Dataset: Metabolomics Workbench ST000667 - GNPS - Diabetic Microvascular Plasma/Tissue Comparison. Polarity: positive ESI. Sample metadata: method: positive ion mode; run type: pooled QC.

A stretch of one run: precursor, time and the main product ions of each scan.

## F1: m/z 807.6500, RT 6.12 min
[86.0978,290]
[124.9998,792]
[184.0733,9999]
[185.0762,3995]
[496.3401,217]
[497.3457,251]
[804.9799,1699]

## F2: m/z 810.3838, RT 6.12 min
[184.0736,9999]
[185.0761,2389]
[186.0772,1051]
[460.9530,714]
[475.0048,507]
[549.0215,443]
[616.1730,982]
[625.0786,345]
[625.1038,333]
[637.0916,1807]
[794.5706,486]
[806.5712,906]
[807.5826,1201]
[808.5860,487]

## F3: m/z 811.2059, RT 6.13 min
[124.9986,352]
[184.0730,9999]
[185.0771,2550]
[186.0772,1580]
[475.0075,365]
[551.0690,432]
[552.0734,464]
[626.0840,419]
[638.0984,1125]
[792.5579,358]
[793.5545,622]
[806.5704,760]
[807.5617,504]
[808.5999,333]

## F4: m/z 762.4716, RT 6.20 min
[124.9984,456]
[184.0735,9999]
[185.0759,5180]
[186.0776,4724]
[187.0814,936]
[760.1546,381]

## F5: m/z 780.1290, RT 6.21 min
[184.0729,3547]
[185.0766,422]
[597.4843,374]
[721.4824,447]
[758.5695,7548]
[759.5724,9999]
[760.5743,4589]

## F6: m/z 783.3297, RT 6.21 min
[86.0976,255]
[124.9997,500]
[184.0731,9999]
[185.0758,1316]
[781.0516,379]

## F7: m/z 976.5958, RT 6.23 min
[184.0730,1056]
[782.5686,9999]
[976.5995,2793]

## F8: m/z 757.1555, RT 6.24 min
[125.0021,586]
[184.0738,9999]
[185.0757,951]

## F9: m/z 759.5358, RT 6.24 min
[86.0974,420]
[124.9995,900]
[184.0728,9999]
[184.8492,344]
[184.9621,572]
[185.0752,3298]
[496.3382,312]
[497.3406,396]
[576.5026,220]
[757.1350,1518]

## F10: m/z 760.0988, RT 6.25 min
[86.0977,399]
[124.9999,870]
[184.0728,9999]
[185.0756,3388]
[757.1316,558]

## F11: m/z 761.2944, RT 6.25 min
[86.0970,275]
[124.9993,473]
[184.0730,9999]
[185.0756,3095]
[186.0769,1548]

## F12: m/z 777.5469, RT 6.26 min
[184.0706,284]
[478.2579,160]
[478.3244,1150]
[502.3286,1539]
[509.3071,162]
[575.5001,503]
[637.4222,135]
[649.4138,588]
[737.4458,144]
[758.5718,551]
[759.5713,274]
[772.5076,222]
[775.0551,273]
[777.5378,9999]

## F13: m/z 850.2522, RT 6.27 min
[223.0622,991]
[266.9976,853]
[281.0497,2248]
[297.0810,995]
[341.0167,2470]
[355.0688,9848]
[371.1000,7875]
[429.0871,4096]
[445.1181,4736]
[503.1049,1471]
[519.1351,949]
[577.1251,714]
[815.2100,3530]
[850.2457,9999]

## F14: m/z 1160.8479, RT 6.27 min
[184.0713,1503]
[621.4807,484]
[721.4844,514]
[722.4828,448]
[758.5660,9140]
[759.5717,4072]
[780.5459,9999]
[781.5499,5620]
[782.5670,5493]
[783.5626,1609]
[804.5450,4636]
[805.5558,2488]
[806.5673,578]
[1160.8367,7333]

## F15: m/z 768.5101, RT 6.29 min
[184.0734,5827]
[185.0762,613]
[599.5065,296]
[627.5269,233]
[758.5679,5112]
[759.5706,9999]
[760.5748,6575]
[761.5773,1133]

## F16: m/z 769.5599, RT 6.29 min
[146.9812,203]
[184.0733,4419]
[185.0772,276]
[502.3326,271]
[575.5024,320]
[597.4831,1343]
[721.4784,1791]
[758.5669,9999]
[759.5678,680]
[760.5724,629]
[761.5829,474]
[762.5822,417]

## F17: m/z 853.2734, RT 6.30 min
[355.0698,7563]
[356.0701,8288]
[357.0692,8214]
[358.0680,4664]
[371.1007,5627]
[372.1016,6412]
[373.0994,6194]
[374.0993,3667]
[430.0899,2980]
[431.0872,3392]
[446.1201,3688]
[447.1198,4013]
[448.1186,3137]
[818.2089,9999]

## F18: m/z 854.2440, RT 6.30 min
[355.0709,882]
[356.0717,799]
[357.0698,1577]
[358.0673,534]
[359.0666,489]
[371.1010,645]
[372.1004,560]
[373.1003,1334]
[374.1005,502]
[431.0881,676]
[447.1181,741]
[448.1188,416]
[819.2137,1496]
[854.2457,9999]

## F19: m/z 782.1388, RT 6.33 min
[184.0738,9999]
[598.4814,447]
[722.4695,489]
[758.5661,845]
[759.5666,633]
[760.5804,923]
[761.5807,540]
[762.5813,346]
[780.0555,250]
[780.5519,732]

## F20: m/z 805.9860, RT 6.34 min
[184.0733,6205]
[185.0772,577]
[623.5027,289]
[747.4890,327]
[747.5680,2206]
[784.5823,9818]
[785.5847,9999]
[786.5914,1293]

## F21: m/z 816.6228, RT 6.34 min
[184.0737,1869]
[758.5670,9999]
[808.5845,262]

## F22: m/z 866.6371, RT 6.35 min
[184.0735,1208]
[808.5839,9999]
[866.6323,1697]

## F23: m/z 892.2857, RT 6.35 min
[59.0632,481]
[184.0724,1339]
[808.5849,807]
[808.5976,673]
[833.5820,2362]
[834.5978,9999]
[845.2194,275]
[892.2809,7885]

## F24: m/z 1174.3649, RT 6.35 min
[184.0745,657]
[746.5674,3549]
[747.4819,283]
[747.5782,438]
[758.5652,1203]
[759.5638,232]
[780.5551,1352]
[781.5624,244]
[782.0701,244]
[782.5714,292]
[784.5831,9999]
[785.5819,1066]
[806.5684,2705]
[1174.3486,1483]

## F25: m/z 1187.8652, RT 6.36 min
[184.0734,1122]
[747.4917,858]
[747.5718,487]
[758.5649,608]
[782.5709,460]
[784.5813,9999]
[785.5837,3708]
[786.5940,374]
[806.5640,9291]
[807.5685,4414]
[808.5817,2722]
[809.5881,1127]
[810.5900,438]
[1187.8618,3789]

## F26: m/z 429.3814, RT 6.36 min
[131.0845,623]
[149.0939,1063]
[163.1099,764]
[163.1248,556]
[165.0906,6850]
[177.0924,1376]
[189.1304,598]
[201.1291,617]
[205.1250,935]
[215.1467,479]
[219.1373,724]
[324.9704,588]
[401.3308,1307]
[429.3782,9999]

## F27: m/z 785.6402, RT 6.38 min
[86.0983,374]
[125.0002,857]
[184.0734,9999]
[184.8500,231]
[184.9621,557]
[185.0758,3694]
[523.3585,245]
[602.5228,248]
[783.0670,2003]

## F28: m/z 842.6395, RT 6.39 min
[184.0737,1284]
[784.5823,9999]
[842.6344,1505]

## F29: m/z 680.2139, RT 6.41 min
[147.0676,429]
[221.0809,395]
[281.0552,3664]
[299.0633,765]
[326.9597,320]
[341.0251,1551]
[344.9708,493]
[415.0363,3693]
[503.0830,397]
[503.1085,4589]
[680.2241,9999]

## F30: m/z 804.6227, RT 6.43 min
[184.0735,5146]
[478.3253,1631]
[479.3348,605]
[480.3376,537]
[502.3238,549]
[503.3315,611]
[504.3347,583]
[528.3458,2012]
[529.3463,1287]
[601.5264,570]
[602.5274,653]
[746.5696,2873]
[784.5878,9999]
[785.5864,857]

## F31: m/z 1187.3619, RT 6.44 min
[184.0727,641]
[623.4987,201]
[747.4898,310]
[772.5797,3069]
[784.5836,9999]
[785.5877,777]
[806.5653,6230]
[807.5709,455]
[808.5859,228]
[1187.3564,1897]

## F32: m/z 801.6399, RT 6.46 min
[184.0739,4004]
[219.1737,529]
[463.3319,407]
[635.4966,319]
[647.4937,257]
[743.5764,1127]
[772.5867,888]
[774.5853,194]
[784.5822,6850]
[785.5891,528]
[786.5949,230]
[794.5684,873]
[796.5841,834]
[801.6458,9999]

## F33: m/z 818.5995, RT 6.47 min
[184.0737,2136]
[185.0770,236]
[635.4973,284]
[647.5015,64]
[759.4933,247]
[760.5754,246]
[784.5834,785]
[785.5869,539]
[806.5627,334]
[808.5812,914]
[809.5840,1244]
[810.5950,1101]
[811.5988,693]
[818.5948,9999]

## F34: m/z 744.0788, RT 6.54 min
[124.9993,377]
[184.0733,9999]
[185.0763,1696]
[503.3353,281]
[602.5222,2772]
[603.5301,203]
[734.5634,289]
[735.5724,276]

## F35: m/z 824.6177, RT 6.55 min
[184.0729,2272]
[185.0759,215]
[766.5735,9999]
[824.6095,7968]

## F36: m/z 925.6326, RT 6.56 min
[184.0726,1651]
[731.6042,9999]
[925.6326,2106]

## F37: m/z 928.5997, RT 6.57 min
[184.0729,1014]
[734.5671,9999]
[928.5976,2600]

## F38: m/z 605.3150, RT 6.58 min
[117.0109,1081]
[347.1767,307]
[403.2407,200]
[575.3041,3886]
[605.3165,9999]

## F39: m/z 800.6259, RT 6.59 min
[184.0728,4223]
[185.0755,619]
[742.5721,9999]
[760.5828,368]
[761.5778,449]
[768.5862,727]
[772.5825,479]
[773.5905,402]
[790.5809,371]

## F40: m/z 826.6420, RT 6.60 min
[184.0736,1348]
[768.5872,9999]
[826.6389,1522]

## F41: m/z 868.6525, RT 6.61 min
[184.0727,1165]
[810.5984,9999]
[868.6470,1720]

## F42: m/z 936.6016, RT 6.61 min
[184.0744,1266]
[742.5724,9999]
[810.6204,297]
[901.2409,532]
[901.2592,2707]
[901.3030,532]
[936.5926,1100]

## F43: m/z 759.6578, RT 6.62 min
[124.9989,223]
[184.0730,9999]
[185.0759,1964]
[186.0780,718]
[741.6185,311]

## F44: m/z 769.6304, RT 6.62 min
[125.0000,207]
[184.0733,6246]
[185.0761,1324]
[760.5823,9999]
[761.5855,8389]
[762.5892,355]
[767.1207,310]

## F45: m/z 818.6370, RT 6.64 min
[184.0734,1943]
[760.5823,9999]

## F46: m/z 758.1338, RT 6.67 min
[125.0000,341]
[184.0737,9999]
[739.6102,283]

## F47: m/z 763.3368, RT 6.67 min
[86.0982,223]
[124.9998,464]
[184.0737,9999]
[185.0766,3276]
[186.0778,1598]
[760.5812,220]

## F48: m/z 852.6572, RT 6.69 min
[184.0733,1220]
[794.6024,9999]
[852.6553,1215]

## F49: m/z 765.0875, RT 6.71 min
[86.0963,207]
[184.0726,3583]
[185.0771,1927]
[186.0774,1770]
[187.0774,334]
[579.5325,9999]
[579.5978,226]
[580.5263,852]
[580.5497,395]
[760.5768,647]
[761.5832,453]
[762.6069,259]

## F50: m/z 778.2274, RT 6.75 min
[184.0708,1577]
[281.0508,929]
[297.0822,715]
[341.0177,1316]
[355.0720,3305]
[371.1021,3691]
[429.0760,544]
[445.1208,1977]
[503.1130,696]
[635.5602,559]
[636.5404,4257]
[760.5891,856]
[761.6013,489]
[778.2237,9999]

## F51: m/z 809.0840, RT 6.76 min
[146.9817,1126]
[184.0735,2241]
[185.0764,463]
[467.2581,561]
[603.5349,2588]
[625.5166,8456]
[626.5181,676]
[749.5057,9999]
[750.5065,961]
[786.5860,552]
[787.6015,1280]
[788.5897,754]
[789.6098,859]
[809.0811,933]

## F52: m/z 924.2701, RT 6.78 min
[223.0635,962]
[266.9991,971]
[281.0513,2352]
[297.0826,973]
[341.0183,2981]
[355.0699,8656]
[359.0280,688]
[371.1013,9809]
[429.0887,8612]
[445.1202,6298]
[503.1069,1565]
[519.1381,1407]
[889.2313,4653]
[924.2662,9999]

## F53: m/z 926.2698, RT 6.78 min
[355.0704,5014]
[356.0713,2763]
[357.0687,3357]
[371.1018,5092]
[372.1026,2656]
[373.1000,3271]
[429.0891,3596]
[430.0899,2247]
[431.0880,3337]
[445.1204,2558]
[446.1214,1680]
[447.1186,2510]
[891.2308,4438]
[926.2656,9999]

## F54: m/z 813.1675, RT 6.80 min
[124.9997,433]
[184.0735,9999]
[185.0763,2966]
[186.0775,1149]
[809.9958,318]
[810.6003,310]

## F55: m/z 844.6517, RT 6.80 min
[184.0735,1216]
[786.5993,9999]
[844.6495,1473]

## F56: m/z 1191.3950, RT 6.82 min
[184.0725,624]
[786.5986,9999]
[787.6052,1373]
[808.5822,730]
[809.5855,711]
[810.5984,5126]
[811.6042,527]
[1191.3877,516]

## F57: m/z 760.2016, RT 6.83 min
[184.0720,1328]
[223.0626,956]
[266.9977,862]
[281.0503,1405]
[285.0096,251]
[297.0808,471]
[299.0625,350]
[341.0167,984]
[355.0689,6640]
[371.0999,7392]
[373.0757,226]
[429.0860,1760]
[445.1194,1348]
[760.1981,9999]

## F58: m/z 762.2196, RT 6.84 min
[184.0731,3466]
[223.0639,1583]
[266.9988,1519]
[281.0500,2759]
[355.0691,9499]
[356.0692,5249]
[357.0682,8558]
[371.1007,9999]
[372.1002,5799]
[373.0973,8822]
[429.0885,2067]
[430.0857,1562]
[431.0846,3182]
[447.1154,2484]

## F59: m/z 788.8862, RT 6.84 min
[86.0977,361]
[124.9998,843]
[184.0728,9999]
[185.0754,5383]
[186.0772,3128]
[525.3733,241]
[526.3767,270]
[786.0735,1557]

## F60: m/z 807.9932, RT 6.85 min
[184.0728,6186]
[185.0754,559]
[786.5980,9745]
[787.6010,9999]
[788.6067,969]

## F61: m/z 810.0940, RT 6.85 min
[124.9992,283]
[184.0732,9999]
[626.5186,264]
[750.5080,297]
[786.5959,371]
[787.6054,256]
[807.9958,327]
[808.5807,411]

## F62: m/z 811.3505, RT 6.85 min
[86.0972,201]
[124.9994,371]
[184.0729,9999]
[185.0756,1137]
[808.9982,306]

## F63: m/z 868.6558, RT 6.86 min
[184.0726,1271]
[810.5994,9999]
[868.6482,1379]

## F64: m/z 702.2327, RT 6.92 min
[223.0656,1182]
[267.0045,868]
[341.0194,1483]
[343.0147,831]
[355.0709,3728]
[356.0692,1203]
[357.0682,2242]
[371.0987,2707]
[372.1030,1150]
[373.1023,2167]
[429.0871,2116]
[431.0862,1704]
[561.5117,840]
[702.2251,9999]

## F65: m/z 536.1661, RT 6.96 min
[73.0483,240]
[147.0651,1271]
[149.0452,718]
[221.0838,695]
[223.0623,316]
[265.0208,491]
[281.0506,9999]
[299.0611,1726]
[326.9646,2146]
[341.0169,1340]
[415.0352,2839]
[503.1048,3508]
[519.1376,2551]
[536.1638,7499]

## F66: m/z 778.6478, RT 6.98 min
[184.0728,2267]
[185.0799,299]
[198.0870,220]
[388.2924,278]
[627.5299,264]
[637.5531,6963]
[720.5851,9999]
[743.6204,296]
[768.5370,326]
[769.5636,301]
[774.5995,365]

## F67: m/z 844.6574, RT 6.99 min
[184.0724,1265]
[786.5994,9999]

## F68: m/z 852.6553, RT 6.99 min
[184.0748,1632]
[770.5738,390]
[792.4842,220]
[793.5067,1452]
[794.6009,9999]
[834.5930,496]

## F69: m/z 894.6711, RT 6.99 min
[184.0731,1178]
[834.5789,370]
[836.6127,9999]
[876.6960,320]
[894.6727,2788]

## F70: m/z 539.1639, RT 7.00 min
[147.0653,608]
[281.0490,1565]
[282.0515,2499]
[283.0479,3432]
[284.0493,2993]
[328.9665,923]
[329.9649,669]
[343.0163,655]
[344.0157,732]
[417.0346,815]
[418.0338,1902]
[506.1041,3191]
[522.1365,2805]
[539.1623,9999]

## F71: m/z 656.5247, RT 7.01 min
[267.2184,568]
[285.2205,1222]
[309.0502,2253]
[311.2620,1918]
[335.2589,1454]
[337.2747,4397]
[337.2987,850]
[359.2591,1042]
[361.2734,1319]
[591.3808,2041]
[621.4899,9833]
[639.4411,1171]
[639.4883,5288]
[656.5181,9999]

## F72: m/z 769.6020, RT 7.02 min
[341.3040,607]
[342.3073,603]
[627.5331,1020]
[628.5366,9999]

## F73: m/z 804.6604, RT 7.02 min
[184.0731,1579]
[746.6036,9999]
[804.6552,1661]

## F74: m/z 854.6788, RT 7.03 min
[184.0723,1373]
[796.6185,9999]
[812.6094,652]

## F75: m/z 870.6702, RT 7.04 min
[184.0734,1015]
[812.6120,9999]
[870.6664,1337]

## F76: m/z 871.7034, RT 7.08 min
[184.0737,1036]
[812.6127,829]
[813.6180,9999]

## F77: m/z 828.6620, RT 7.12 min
[184.0732,1494]
[768.6074,245]
[770.6039,9999]
[828.6567,3047]

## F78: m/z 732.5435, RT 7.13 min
[184.0725,4847]
[591.5310,9999]

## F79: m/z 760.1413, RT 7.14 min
[124.9998,354]
[184.0734,9999]
[741.6256,327]

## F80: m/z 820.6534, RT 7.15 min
[184.0735,1793]
[762.6003,9999]

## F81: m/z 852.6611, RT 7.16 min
[184.0729,1311]
[794.6003,9999]
[852.6489,2578]

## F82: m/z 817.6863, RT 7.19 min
[184.0728,4030]
[465.3450,269]
[758.5135,228]
[759.6351,9853]
[817.6761,9999]

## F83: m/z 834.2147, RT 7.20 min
[184.0719,685]
[281.0479,663]
[341.0174,930]
[355.0694,2749]
[371.1001,2998]
[429.0854,1452]
[445.1205,1659]
[650.5782,429]
[651.5369,438]
[774.5715,460]
[775.5168,439]
[812.6117,1603]
[812.6455,423]
[834.2203,9999]

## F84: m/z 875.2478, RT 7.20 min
[59.0631,1625]
[86.0960,402]
[125.0020,364]
[184.0727,4706]
[185.0772,2925]
[575.4888,1301]
[575.5098,260]
[577.5152,2606]
[781.6157,303]
[788.6053,4161]
[807.6372,924]
[816.6282,1549]
[875.2444,9999]

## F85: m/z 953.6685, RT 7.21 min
[184.0722,1515]
[759.6349,9999]

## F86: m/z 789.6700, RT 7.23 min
[86.0981,269]
[125.0006,549]
[184.0736,9999]
[185.0765,3568]
[525.3741,210]
[787.0806,1406]

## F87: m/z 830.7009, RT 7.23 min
[184.0740,1444]
[772.6165,9999]

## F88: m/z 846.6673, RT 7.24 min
[184.0738,1229]
[788.6148,9999]
[846.6595,1955]

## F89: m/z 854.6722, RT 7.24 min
[184.0736,1296]
[796.6212,9999]
[854.6742,1439]

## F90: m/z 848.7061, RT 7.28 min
[184.0729,4025]
[185.0764,239]
[789.6163,1408]
[790.6196,9999]

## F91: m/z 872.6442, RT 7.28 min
[184.0729,1356]
[813.6805,226]
[814.6296,9999]
